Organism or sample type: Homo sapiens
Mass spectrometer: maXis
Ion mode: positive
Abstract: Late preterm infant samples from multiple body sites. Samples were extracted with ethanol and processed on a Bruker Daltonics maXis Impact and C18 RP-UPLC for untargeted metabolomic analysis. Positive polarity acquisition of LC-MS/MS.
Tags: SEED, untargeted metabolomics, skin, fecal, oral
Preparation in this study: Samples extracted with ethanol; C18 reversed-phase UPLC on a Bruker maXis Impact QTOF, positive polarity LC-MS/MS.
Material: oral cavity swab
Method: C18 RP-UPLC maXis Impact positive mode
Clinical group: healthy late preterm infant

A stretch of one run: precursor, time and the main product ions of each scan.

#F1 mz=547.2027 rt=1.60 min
Product m/z & I(rel) \\
337.1098 & 1000 \\
338.1130 & 202 \\
233.0819 & 118 \\
339.1172 & 37 \\
334.1011 & 25 \\
234.0869 & 22 \\

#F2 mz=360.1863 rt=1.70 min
Product m/z & I(rel) \\
163.0780 & 1000 \\
105.0355 & 813 \\
181.0532 & 167 \\
164.0813 & 108 \\
200.1309 & 86 \\
106.0395 & 56 \\
149.0619 & 41 \\
218.1404 & 39 \\

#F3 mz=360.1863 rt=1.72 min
Product m/z & I(rel) \\
163.0782 & 1000 \\
105.0355 & 768 \\
181.0539 & 268 \\
200.1309 & 133 \\
106.0375 & 88 \\
164.0797 & 83 \\
149.0610 & 82 \\
285.0660 & 45 \\

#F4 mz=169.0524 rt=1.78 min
Product m/z & I(rel) \\
111.0095 & 1000 \\
126.0331 & 318 \\
141.0576 & 312 \\
68.9993 & 116 \\
84.9609 & 107 \\
81.0367 & 73 \\
124.0177 & 43 \\
112.0133 & 39 \\
154.0276 & 37 \\
169.0504 & 36 \\
111.0464 & 34 \\
97.0286 & 34 \\
142.0593 & 29 \\
127.0389 & 27 \\
96.0210 & 23 \\
98.0375 & 22 \\

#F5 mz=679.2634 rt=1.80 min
Product m/z & I(rel) \\
365.1422 & 1000 \\
337.1104 & 530 \\
366.1475 & 171 \\
338.1157 & 110 \\
367.1488 & 27 \\
391.0945 & 24 \\

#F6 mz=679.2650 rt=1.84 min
Product m/z & I(rel) \\
365.1428 & 1000 \\
337.1114 & 567 \\
366.1477 & 213 \\
338.1136 & 116 \\
367.1495 & 24 \\
365.0768 & 24 \\

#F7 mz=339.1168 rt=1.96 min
Product m/z & I(rel) \\
337.1111 & 1000 \\
105.0368 & 307 \\
163.0782 & 139 \\
235.0540 & 70 \\
217.0393 & 63 \\
215.0287 & 47 \\
339.1118 & 41 \\

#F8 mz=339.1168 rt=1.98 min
Product m/z & I(rel) \\
337.1108 & 1000 \\
105.0359 & 199 \\
163.0772 & 161 \\
267.0608 & 45 \\

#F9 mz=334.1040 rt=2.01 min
Product m/z & I(rel) \\
149.0625 & 1000 \\
105.0360 & 313 \\
150.0661 & 158 \\
215.0282 & 31 \\
167.0739 & 25 \\
151.0695 & 22 \\
106.0379 & 21 \\

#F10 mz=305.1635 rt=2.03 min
Product m/z & I(rel) \\
305.1631 & 1000 \\
137.0620 & 344 \\
138.0661 & 73 \\
213.0981 & 24 \\
105.0400 & 21 \\
197.0190 & 18 \\
149.0607 & 17 \\
181.0693 & 16 \\
241.0903 & 16 \\
153.0733 & 16 \\
167.0778 & 13 \\
203.0419 & 12 \\

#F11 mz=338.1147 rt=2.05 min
Product m/z & I(rel) \\
338.1146 & 1000 \\
215.0280 & 620 \\
105.0356 & 489 \\
235.0524 & 270 \\
149.0626 & 243 \\
197.0172 & 194 \\

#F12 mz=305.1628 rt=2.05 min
Product m/z & I(rel) \\
305.1634 & 1000 \\
137.0624 & 397 \\
138.0647 & 31 \\
215.0248 & 24 \\
122.0388 & 18 \\
213.0954 & 18 \\
105.0430 & 14 \\
181.0646 & 14 \\
241.0878 & 14 \\
215.0630 & 12 \\
259.0992 & 12 \\
139.0662 & 12 \\

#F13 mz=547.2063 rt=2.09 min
Product m/z & I(rel) \\
337.1116 & 1000 \\
338.1145 & 191 \\
233.0832 & 159 \\
339.1174 & 36 \\

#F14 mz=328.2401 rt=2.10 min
Product m/z & I(rel) \\
149.0628 & 1000 \\
105.0360 & 414 \\
89.0622 & 108 \\
215.0257 & 61 \\
221.0700 & 59 \\
77.0416 & 51 \\
203.0607 & 38 \\

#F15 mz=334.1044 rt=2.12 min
Product m/z & I(rel) \\
149.0627 & 1000 \\
105.0364 & 264 \\
150.0656 & 108 \\
106.0389 & 30 \\
215.0283 & 25 \\

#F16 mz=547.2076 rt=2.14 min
Product m/z & I(rel) \\
337.1123 & 1000 \\
338.1154 & 222 \\
233.0842 & 111 \\

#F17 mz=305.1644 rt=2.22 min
Product m/z & I(rel) \\
137.0635 & 1000 \\
305.1644 & 748 \\
138.0635 & 146 \\
215.0275 & 87 \\
105.0362 & 72 \\
123.0467 & 58 \\
149.0639 & 54 \\
122.0387 & 52 \\

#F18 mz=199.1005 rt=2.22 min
Product m/z & I(rel) \\
151.0446 & 1000 \\
108.0241 & 195 \\
95.0513 & 167 \\
152.0493 & 131 \\
105.0380 & 79 \\
137.0634 & 73 \\
136.0183 & 71 \\
135.0850 & 69 \\
149.0619 & 68 \\
97.0681 & 58 \\
176.9849 & 55 \\

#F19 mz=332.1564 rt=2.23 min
Product m/z & I(rel) \\
149.0633 & 1000 \\
105.0359 & 259 \\
150.0676 & 101 \\
167.0749 & 20 \\

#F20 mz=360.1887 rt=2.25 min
Product m/z & I(rel) \\
163.0798 & 1000 \\
105.0362 & 938 \\
181.0534 & 451 \\
106.0384 & 68 \\
185.0845 & 65 \\
164.0828 & 62 \\
215.0267 & 50 \\
182.0478 & 46 \\
179.0052 & 44 \\
285.0739 & 44 \\
232.0641 & 43 \\
149.0619 & 42 \\

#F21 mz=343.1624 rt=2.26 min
Product m/z & I(rel) \\
163.0793 & 1000 \\
105.0360 & 978 \\
153.0592 & 159 \\
185.0853 & 157 \\
164.0826 & 115 \\
154.0657 & 66 \\
106.0388 & 63 \\
181.0495 & 55 \\
241.0459 & 35 \\
235.1493 & 31 \\
77.0403 & 30 \\
281.1550 & 26 \\
125.0692 & 26 \\

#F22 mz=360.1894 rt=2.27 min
Product m/z & I(rel) \\
181.0543 & 1000 \\
163.0791 & 908 \\
105.0361 & 792 \\
164.0806 & 117 \\
182.0565 & 104 \\
153.0574 & 82 \\
179.0049 & 73 \\
140.0484 & 58 \\
151.0394 & 54 \\

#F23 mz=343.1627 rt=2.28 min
Product m/z & I(rel) \\
163.0793 & 1000 \\
105.0362 & 878 \\
164.0837 & 141 \\
181.0540 & 91 \\
153.0594 & 77 \\
185.0839 & 77 \\
106.0414 & 56 \\
154.0677 & 41 \\
197.0156 & 32 \\
149.0675 & 31 \\
95.0515 & 24 \\

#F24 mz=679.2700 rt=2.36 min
Product m/z & I(rel) \\
365.1454 & 1000 \\
337.1133 & 539 \\
366.1488 & 222 \\
338.1164 & 107 \\
367.1503 & 54 \\
243.1065 & 22 \\
391.0952 & 22 \\

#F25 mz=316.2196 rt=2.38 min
Product m/z & I(rel) \\
149.0635 & 1000 \\
105.0365 & 372 \\
102.0941 & 171 \\
150.0669 & 108 \\
123.1203 & 64 \\
106.0396 & 44 \\
115.0415 & 24 \\
316.2178 & 23 \\
81.0732 & 22 \\
84.0831 & 22 \\
128.1104 & 21 \\
252.1488 & 20 \\

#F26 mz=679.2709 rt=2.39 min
Product m/z & I(rel) \\
365.1454 & 1000 \\
337.1127 & 508 \\
366.1495 & 217 \\
338.1177 & 130 \\

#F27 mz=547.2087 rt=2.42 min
Product m/z & I(rel) \\
337.1138 & 1000 \\
338.1170 & 227 \\
233.0836 & 146 \\
339.1191 & 33 \\

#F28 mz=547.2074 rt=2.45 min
Product m/z & I(rel) \\
337.1136 & 1000 \\
338.1169 & 176 \\
233.0844 & 117 \\
339.1191 & 29 \\

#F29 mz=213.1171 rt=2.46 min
Product m/z & I(rel) \\
105.0363 & 1000 \\
149.0645 & 400 \\
167.0749 & 271 \\
95.0517 & 115 \\
107.0511 & 108 \\
150.0659 & 69 \\
79.0573 & 61 \\
123.0475 & 58 \\
106.0423 & 53 \\
91.0575 & 52 \\

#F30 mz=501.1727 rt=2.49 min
Product m/z & I(rel) \\
501.1729 & 1000 \\
185.0865 & 149 \\
268.0756 & 29 \\
317.0943 & 25 \\
403.1017 & 23 \\
153.0602 & 23 \\
186.0896 & 21 \\
259.0703 & 20 \\
219.0217 & 16 \\
237.0370 & 16 \\
471.1208 & 15 \\
232.0670 & 14 \\
313.0703 & 14 \\
445.1151 & 13 \\
189.0106 & 12 \\
223.0604 & 11 \\
170.0600 & 11 \\
211.0611 & 10 \\

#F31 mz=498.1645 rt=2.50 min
Product m/z & I(rel) \\
185.0860 & 1000 \\
153.0582 & 167 \\
209.0847 & 92 \\
186.0881 & 90 \\
154.0653 & 89 \\
227.0974 & 86 \\
197.0867 & 83 \\
268.0797 & 72 \\
403.1024 & 60 \\
170.0633 & 53 \\
194.0626 & 51 \\
259.0713 & 50 \\
133.0520 & 46 \\
281.1099 & 41 \\
115.0418 & 40 \\
97.0309 & 35 \\
263.1007 & 34 \\
317.0959 & 34 \\

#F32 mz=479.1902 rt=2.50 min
Product m/z & I(rel) \\
209.0863 & 1000 \\
185.0860 & 952 \\
197.0858 & 858 \\
194.0625 & 752 \\
227.0977 & 613 \\
251.1320 & 554 \\
167.0749 & 541 \\
263.0982 & 334 \\
251.0977 & 329 \\
195.0690 & 291 \\
153.0589 & 233 \\
178.0672 & 230 \\
281.1079 & 229 \\
170.0620 & 174 \\
182.0622 & 161 \\
235.1033 & 151 \\
223.1029 & 133 \\
221.0873 & 122 \\

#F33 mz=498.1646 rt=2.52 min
Product m/z & I(rel) \\
185.0859 & 1000 \\
153.0592 & 204 \\
186.0893 & 100 \\
209.0876 & 95 \\
259.0734 & 84 \\
197.0860 & 75 \\
170.0627 & 74 \\
227.0971 & 69 \\
403.0999 & 67 \\
268.0771 & 65 \\
167.0759 & 55 \\
154.0680 & 51 \\
133.0532 & 49 \\
194.0614 & 47 \\
281.1112 & 40 \\
317.0914 & 38 \\
87.0467 & 36 \\
97.0315 & 35 \\

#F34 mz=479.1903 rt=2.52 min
Product m/z & I(rel) \\
185.0860 & 1000 \\
197.0861 & 915 \\
209.0864 & 908 \\
194.0620 & 790 \\
227.0984 & 569 \\
167.0742 & 467 \\
263.0999 & 348 \\
195.0698 & 299 \\
281.1095 & 295 \\
251.0975 & 287 \\
178.0671 & 271 \\
221.0861 & 251 \\
251.1311 & 212 \\
153.0584 & 194 \\
182.0623 & 172 \\
210.0901 & 130 \\
170.0615 & 128 \\
235.1033 & 120 \\

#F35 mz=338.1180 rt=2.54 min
Product m/z & I(rel) \\
338.1180 & 1000 \\
215.0281 & 385 \\
105.0361 & 294 \\
180.0828 & 248 \\
197.0202 & 168 \\
261.1667 & 156 \\
149.0639 & 138 \\
185.0846 & 138 \\

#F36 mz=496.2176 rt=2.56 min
Product m/z & I(rel) \\
185.0862 & 1000 \\
153.0590 & 203 \\
209.0867 & 141 \\
227.0972 & 135 \\
194.0625 & 113 \\
149.0656 & 107 \\
197.0857 & 92 \\
285.0739 & 91 \\
337.1138 & 80 \\
170.0635 & 78 \\
283.1615 & 78 \\
185.0551 & 69 \\
215.0296 & 66 \\
186.0900 & 63 \\
251.0944 & 58 \\
267.0648 & 58 \\
228.0993 & 56 \\
259.0621 & 53 \\

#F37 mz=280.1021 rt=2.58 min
Product m/z & I(rel) \\
124.0906 & 1000 \\
204.0497 & 632 \\
108.0477 & 578 \\
156.0161 & 506 \\
92.0527 & 318 \\
213.1194 & 196 \\
186.0387 & 143 \\
125.0930 & 75 \\
122.0748 & 72 \\
205.0519 & 64 \\
110.0633 & 57 \\
157.0190 & 46 \\
109.0511 & 45 \\
123.0813 & 34 \\
95.0635 & 33 \\
93.0571 & 31 \\
125.0769 & 30 \\
214.1224 & 30 \\

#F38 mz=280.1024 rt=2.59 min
Product m/z & I(rel) \\
124.0908 & 1000 \\
108.0478 & 609 \\
204.0501 & 603 \\
156.0161 & 495 \\
92.0528 & 387 \\
213.1196 & 195 \\
186.0390 & 142 \\
122.0750 & 82 \\
125.0931 & 82 \\
110.0635 & 56 \\
109.0511 & 52 \\
205.0517 & 51 \\
95.0639 & 46 \\
125.0757 & 43 \\
93.0577 & 39 \\
123.0823 & 39 \\
157.0186 & 37 \\
214.1225 & 28 \\

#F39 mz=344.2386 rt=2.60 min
Product m/z & I(rel) \\
163.0808 & 1000 \\
105.0368 & 800 \\
89.0622 & 788 \\
133.0898 & 650 \\
177.1177 & 221 \\
164.0837 & 118 \\
327.2114 & 117 \\
283.1812 & 59 \\
134.0946 & 56 \\
106.0391 & 54 \\
90.0656 & 52 \\
185.0835 & 48 \\
195.1297 & 34 \\
238.9992 & 32 \\
239.1565 & 31 \\
87.0485 & 28 \\
279.0979 & 26 \\
107.0728 & 26 \\

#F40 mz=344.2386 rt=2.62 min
Product m/z & I(rel) \\
105.0373 & 1000 \\
163.0807 & 832 \\
89.0627 & 627 \\
133.0900 & 548 \\
164.0842 & 196 \\
177.1177 & 140 \\
327.2094 & 79 \\
215.0321 & 59 \\
107.0747 & 42 \\
211.1522 & 37 \\
153.0592 & 32 \\
217.0819 & 28 \\
261.0739 & 26 \\
283.1841 & 25 \\
239.1562 & 24 \\
151.0993 & 24 \\
178.1188 & 24 \\
203.0673 & 23 \\

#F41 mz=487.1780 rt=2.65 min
Product m/z & I(rel) \\
301.0816 & 1000 \\
209.0855 & 336 \\
302.0835 & 185 \\
303.0811 & 43 \\
261.0751 & 42 \\
210.0887 & 39 \\
226.0338 & 33 \\
243.0629 & 26 \\
285.0710 & 22 \\
353.7068 & 21 \\
173.0829 & 21 \\
105.0379 & 20 \\
303.0497 & 20 \\

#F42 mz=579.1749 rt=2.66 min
Product m/z & I(rel) \\
301.0818 & 1000 \\
302.0859 & 147 \\
337.1147 & 133 \\
267.1250 & 58 \\
366.1499 & 51 \\
303.0813 & 45 \\
365.1492 & 38 \\
338.1231 & 36 \\
267.1671 & 36 \\
299.1551 & 35 \\
226.0325 & 28 \\
279.1024 & 24 \\
262.1226 & 23 \\

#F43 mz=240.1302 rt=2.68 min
Product m/z & I(rel) \\
126.0589 & 1000 \\
105.0362 & 194 \\
240.1309 & 109 \\
111.0366 & 67 \\
127.0644 & 57 \\
163.0798 & 43 \\
137.0627 & 32 \\
215.0673 & 30 \\
215.0309 & 29 \\

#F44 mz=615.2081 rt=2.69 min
Product m/z & I(rel) \\
337.1150 & 1000 \\
338.1180 & 187 \\
301.0808 & 112 \\
339.1191 & 36 \\
299.1520 & 25 \\
149.0642 & 23 \\

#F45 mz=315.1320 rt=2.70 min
Product m/z & I(rel) \\
149.0642 & 1000 \\
105.0368 & 384 \\
150.0674 & 117 \\
106.0409 & 34 \\

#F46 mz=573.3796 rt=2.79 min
Product m/z & I(rel) \\
248.1314 & 1000 \\
199.1864 & 920 \\
227.1827 & 917 \\
147.0814 & 757 \\
365.1462 & 225 \\
86.0994 & 212 \\
347.2018 & 187 \\
130.0542 & 183 \\
337.1142 & 182 \\
326.2539 & 132 \\
201.1292 & 130 \\
231.1057 & 124 \\
228.1857 & 114 \\
200.1909 & 111 \\
230.1214 & 110 \\
249.1371 & 103 \\
329.1923 & 96 \\
427.3041 & 84 \\

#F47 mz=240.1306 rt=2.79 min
Product m/z & I(rel) \\
126.0596 & 1000 \\
240.1309 & 320 \\
105.0375 & 119 \\
111.0344 & 62 \\
127.0625 & 62 \\
163.0803 & 42 \\
83.0417 & 22 \\
215.0312 & 22 \\
147.0834 & 21 \\

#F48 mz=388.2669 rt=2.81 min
Product m/z & I(rel) \\
89.0631 & 1000 \\
133.0900 & 937 \\
177.1172 & 294 \\
371.2416 & 122 \\
149.0647 & 64 \\
90.0682 & 54 \\
327.2119 & 47 \\
372.2402 & 44 \\
215.0310 & 38 \\
174.1199 & 38 \\
105.0383 & 37 \\
87.0471 & 37 \\
134.0904 & 34 \\
205.0938 & 28 \\
283.1893 & 28 \\
181.0500 & 27 \\
239.1515 & 26 \\
110.0725 & 25 \\

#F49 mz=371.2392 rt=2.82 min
Product m/z & I(rel) \\
89.0629 & 1000 \\
133.0902 & 688 \\
149.0650 & 171 \\
177.1164 & 113 \\
134.0950 & 85 \\
105.0372 & 65 \\
107.0741 & 62 \\
215.0294 & 56 \\
159.1004 & 50 \\
177.0608 & 48 \\
369.2021 & 45 \\
353.2167 & 43 \\
307.1763 & 39 \\
136.0800 & 36 \\

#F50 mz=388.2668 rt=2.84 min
Product m/z & I(rel) \\
89.0628 & 1000 \\
133.0901 & 940 \\
177.1182 & 238 \\
371.2385 & 84 \\
386.1803 & 53 \\
87.0466 & 49 \\
215.0273 & 45 \\
221.1454 & 44 \\
327.2096 & 34 \\
90.0669 & 26 \\
131.0757 & 26 \\
134.0922 & 26 \\
70.0672 & 22 \\
197.0093 & 22 \\
372.2454 & 22 \\

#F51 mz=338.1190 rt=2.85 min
Product m/z & I(rel) \\
143.1221 & 1000 \\
120.0849 & 545 \\
72.0846 & 398 \\
338.1185 & 395 \\
144.1256 & 233 \\
166.0905 & 192 \\
171.1199 & 114 \\
110.0722 & 103 \\
121.0876 & 93 \\
139.0535 & 81 \\
107.0532 & 76 \\
197.0177 & 73 \\
321.1900 & 62 \\
181.0537 & 61 \\

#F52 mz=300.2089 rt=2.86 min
Product m/z & I(rel) \\
202.1141 & 1000 \\
216.1310 & 709 \\
143.0989 & 538 \\
159.0702 & 520 \\
145.0544 & 514 \\
99.0475 & 385 \\
245.1579 & 376 \\
123.1210 & 288 \\
84.0848 & 274 \\
102.0941 & 248 \\
115.0429 & 234 \\
81.0731 & 108 \\
126.0604 & 102 \\
144.0693 & 95 \\
140.1503 & 93 \\
217.1340 & 89 \\
242.1437 & 82 \\
215.0287 & 79 \\

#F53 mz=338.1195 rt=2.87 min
Product m/z & I(rel) \\
143.1225 & 1000 \\
120.0858 & 747 \\
338.1201 & 396 \\
72.0834 & 324 \\
215.0266 & 179 \\
181.0532 & 140 \\
105.0366 & 128 \\
152.0821 & 121 \\
166.0921 & 119 \\
168.1078 & 117 \\
149.0631 & 110 \\
329.1787 & 107 \\
239.1081 & 104 \\
110.0756 & 103 \\

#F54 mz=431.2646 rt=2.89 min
Product m/z & I(rel) \\
86.1000 & 1000 \\
229.1267 & 979 \\
159.0817 & 820 \\
201.1297 & 672 \\
132.1060 & 622 \\
203.1449 & 460 \\
187.0790 & 361 \\
151.0437 & 317 \\
303.0950 & 295 \\
300.1631 & 248 \\
183.1178 & 204 \\
157.1374 & 127 \\
254.1592 & 115 \\
230.1290 & 108 \\
141.0704 & 98 \\
160.0835 & 88 \\
133.1077 & 85 \\
318.1729 & 82 \\

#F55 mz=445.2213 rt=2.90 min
Product m/z & I(rel) \\
265.1520 & 1000 \\
193.0921 & 271 \\
247.1415 & 238 \\
233.0847 & 159 \\
266.1560 & 129 \\
175.0821 & 119 \\
217.1313 & 114 \\
199.1892 & 109 \\
199.1172 & 96 \\
147.0852 & 92 \\
187.1183 & 86 \\
227.1825 & 80 \\
145.1069 & 79 \\
111.0470 & 76 \\
159.1214 & 75 \\
189.0975 & 72 \\
119.0889 & 69 \\
133.0682 & 68 \\

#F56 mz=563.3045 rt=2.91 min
Product m/z & I(rel) \\
337.1153 & 1000 \\
251.1350 & 497 \\
173.1344 & 269 \\
201.1304 & 228 \\
230.1465 & 197 \\
272.1698 & 193 \\
338.1198 & 177 \\
477.2910 & 136 \\
323.1615 & 131 \\
283.1595 & 126 \\
175.0928 & 112 \\
507.2945 & 92 \\
212.1365 & 86 \\
252.1369 & 85 \\
478.2878 & 76 \\
249.1205 & 75 \\
161.0981 & 72 \\
149.0669 & 70 \\

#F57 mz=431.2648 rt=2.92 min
Product m/z & I(rel) \\
151.0443 & 1000 \\
303.0972 & 745 \\
229.1265 & 659 \\
159.0827 & 565 \\
86.0997 & 462 \\
201.1299 & 411 \\
132.1069 & 279 \\
123.0488 & 206 \\
203.1460 & 201 \\
187.0781 & 151 \\
165.0604 & 134 \\
139.0441 & 123 \\
285.0844 & 117 \\
157.1364 & 113 \\
147.0482 & 107 \\
153.0596 & 107 \\
181.0575 & 104 \\
141.0713 & 94 \\

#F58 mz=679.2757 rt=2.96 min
Product m/z & I(rel) \\
365.1491 & 1000 \\
337.1161 & 516 \\
366.1516 & 178 \\
338.1183 & 114 \\
367.1543 & 38 \\
181.0576 & 36 \\

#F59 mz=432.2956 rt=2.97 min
Product m/z & I(rel) \\
133.0907 & 1000 \\
89.0633 & 786 \\
177.1186 & 316 \\
415.2686 & 138 \\
221.1446 & 55 \\
231.0607 & 49 \\
249.0737 & 48 \\
371.2392 & 44 \\
134.0937 & 38 \\
178.1214 & 37 \\
90.0659 & 33 \\
87.0468 & 27 \\
195.1300 & 27 \\
131.0719 & 20 \\

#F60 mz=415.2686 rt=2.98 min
Product m/z & I(rel) \\
89.0629 & 1000 \\
133.0906 & 750 \\
177.1183 & 169 \\
202.1136 & 114 \\
241.1125 & 96 \\
239.1322 & 79 \\
231.0621 & 77 \\
239.0749 & 77 \\
149.0643 & 72 \\
249.0759 & 63 \\
216.1273 & 62 \\
247.0912 & 50 \\
134.0951 & 47 \\
415.2630 & 43 \\
87.0471 & 41 \\
259.0952 & 40 \\
355.1484 & 40 \\
261.1076 & 37 \\

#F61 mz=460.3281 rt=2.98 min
Product m/z & I(rel) \\
305.1011 & 1000 \\
249.0726 & 507 \\
231.0602 & 500 \\
287.0901 & 361 \\
458.2011 & 358 \\
247.0925 & 346 \\
133.0906 & 297 \\
440.1917 & 296 \\
229.0812 & 187 \\
213.0508 & 172 \\
89.0639 & 125 \\
415.2692 & 109 \\
306.1063 & 108 \\
177.1179 & 106 \\
250.0766 & 91 \\
442.2044 & 90 \\
396.1603 & 84 \\
283.1593 & 80 \\

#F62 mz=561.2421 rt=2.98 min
Product m/z & I(rel) \\
387.1460 & 1000 \\
249.0730 & 701 \\
231.0618 & 395 \\
388.1494 & 174 \\
213.0504 & 109 \\
250.0765 & 67 \\
405.1548 & 50 \\
389.1522 & 36 \\
232.0653 & 25 \\

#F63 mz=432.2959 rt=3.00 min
Product m/z & I(rel) \\
247.1205 & 1000 \\
89.0633 & 202 \\
133.0910 & 197 \\
70.0697 & 181 \\
157.1389 & 167 \\
248.1232 & 141 \\
86.1001 & 107 \\
249.1170 & 72 \\
177.1188 & 67 \\
150.0637 & 64 \\
231.0618 & 56 \\
249.0750 & 46 \\
201.1120 & 36 \\
153.1065 & 28 \\
151.0431 & 28 \\
185.1348 & 26 \\
213.0543 & 26 \\
87.0475 & 22 \\

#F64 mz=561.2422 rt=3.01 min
Product m/z & I(rel) \\
387.1468 & 1000 \\
249.0732 & 892 \\
231.0622 & 468 \\
337.1164 & 207 \\
388.1497 & 191 \\
213.0516 & 133 \\
250.0781 & 79 \\
296.1349 & 70 \\
527.1762 & 67 \\
279.1080 & 66 \\
86.0998 & 61 \\
405.1536 & 52 \\
262.0780 & 47 \\
389.1543 & 46 \\
157.1029 & 43 \\
237.0943 & 35 \\
167.0763 & 26 \\
270.1881 & 24 \\

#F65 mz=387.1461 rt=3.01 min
Product m/z & I(rel) \\
231.0619 & 1000 \\
249.0730 & 970 \\
213.0503 & 363 \\
232.0660 & 115 \\
385.2346 & 73 \\
195.0394 & 71 \\
267.0836 & 67 \\
387.1453 & 52 \\
250.0787 & 51 \\
193.0433 & 38 \\
214.0512 & 35 \\
189.0500 & 31 \\
247.0374 & 28 \\
197.0170 & 28 \\
251.0789 & 28 \\
258.1489 & 25 \\
265.0520 & 23 \\
191.1496 & 23 \\

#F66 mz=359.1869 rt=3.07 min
Product m/z & I(rel) \\
235.0937 & 1000 \\
217.0826 & 734 \\
199.0709 & 228 \\
163.0814 & 174 \\
105.0373 & 139 \\
236.0974 & 88 \\
233.0776 & 76 \\
215.0677 & 72 \\
218.0866 & 56 \\
181.0589 & 33 \\
200.0749 & 24 \\

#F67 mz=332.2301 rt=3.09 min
Product m/z & I(rel) \\
149.0649 & 1000 \\
105.0372 & 224 \\
173.1342 & 124 \\
150.0672 & 77 \\
86.1004 & 65 \\
151.0773 & 26 \\
106.0414 & 21 \\

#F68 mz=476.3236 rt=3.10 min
Product m/z & I(rel) \\
133.0910 & 1000 \\
89.0632 & 750 \\
177.1187 & 365 \\
459.2967 & 156 \\
221.1458 & 92 \\
134.0954 & 55 \\
460.3019 & 45 \\
90.0668 & 40 \\
87.0477 & 36 \\
178.1219 & 35 \\
267.1677 & 32 \\
175.1022 & 32 \\
131.0751 & 30 \\
181.0566 & 25 \\
265.1718 & 24 \\
283.1866 & 23 \\
265.1538 & 23 \\
371.2404 & 23 \\

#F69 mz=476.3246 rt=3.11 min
Product m/z & I(rel) \\
133.0908 & 1000 \\
89.0637 & 809 \\
177.1185 & 384 \\
459.2990 & 178 \\
134.0937 & 93 \\
87.0475 & 55 \\
221.1458 & 51 \\
265.1507 & 50 \\
178.1215 & 40 \\
233.0872 & 36 \\
267.1676 & 33 \\
131.0751 & 33 \\
460.3002 & 28 \\
175.1049 & 27 \\
90.0675 & 27 \\
181.0574 & 25 \\
327.2155 & 23 \\
107.0739 & 22 \\

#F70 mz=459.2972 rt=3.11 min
Product m/z & I(rel) \\
89.0634 & 1000 \\
133.0907 & 966 \\
177.1192 & 301 \\
87.0482 & 139 \\
249.1203 & 94 \\
251.1333 & 69 \\
163.0782 & 59 \\
90.0672 & 53 \\
134.0922 & 53 \\
233.0833 & 52 \\
227.1355 & 51 \\
149.0673 & 51 \\
107.0750 & 45 \\

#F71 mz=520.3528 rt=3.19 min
Product m/z & I(rel) \\
133.0914 & 1000 \\
89.0637 & 538 \\
177.1189 & 407 \\
503.3266 & 176 \\
134.0937 & 78 \\
221.1473 & 77 \\
337.1175 & 70 \\
517.2451 & 57 \\
504.3338 & 51 \\
178.1212 & 45 \\
175.1033 & 44 \\
219.1081 & 41 \\
87.0474 & 36 \\
131.0757 & 36 \\
265.1742 & 35 \\
518.2493 & 34 \\
90.0672 & 30 \\
520.3536 & 24 \\

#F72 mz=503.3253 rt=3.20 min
Product m/z & I(rel) \\
133.0907 & 1000 \\
89.0636 & 957 \\
177.1186 & 409 \\
90.0663 & 84 \\
291.1315 & 63 \\
134.0941 & 59 \\
265.1504 & 58 \\
267.1657 & 53 \\
105.0383 & 45 \\
175.1039 & 44 \\
503.3229 & 42 \\
261.1176 & 40 \\
181.0584 & 39 \\
131.0752 & 33 \\
221.1445 & 31 \\
178.1218 & 31 \\
107.0749 & 28 \\
87.0480 & 25 \\

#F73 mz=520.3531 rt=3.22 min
Product m/z & I(rel) \\
133.0909 & 1000 \\
89.0636 & 829 \\
177.1186 & 373 \\
503.3260 & 183 \\
134.0942 & 110 \\
221.1474 & 67 \\
87.0478 & 57 \\
131.0751 & 52 \\
337.1192 & 47 \\
178.1208 & 46 \\
459.2986 & 46 \\
504.3309 & 43 \\
517.2429 & 33 \\
265.1724 & 32 \\
265.1511 & 30 \\
90.0671 & 29 \\
107.0748 & 27 \\
309.1994 & 24 \\

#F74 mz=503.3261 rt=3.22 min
Product m/z & I(rel) \\
133.0916 & 1000 \\
89.0636 & 993 \\
177.1198 & 168 \\
265.1487 & 102 \\
265.1147 & 90 \\
261.1200 & 87 \\
177.0222 & 85 \\
87.0473 & 78 \\
90.0687 & 68 \\
105.0379 & 51 \\
131.0779 & 50 \\
221.1464 & 47 \\
215.0313 & 44 \\
134.0926 & 43 \\
158.1246 & 42 \\
337.1223 & 35 \\
503.3187 & 34 \\
500.2139 & 34 \\
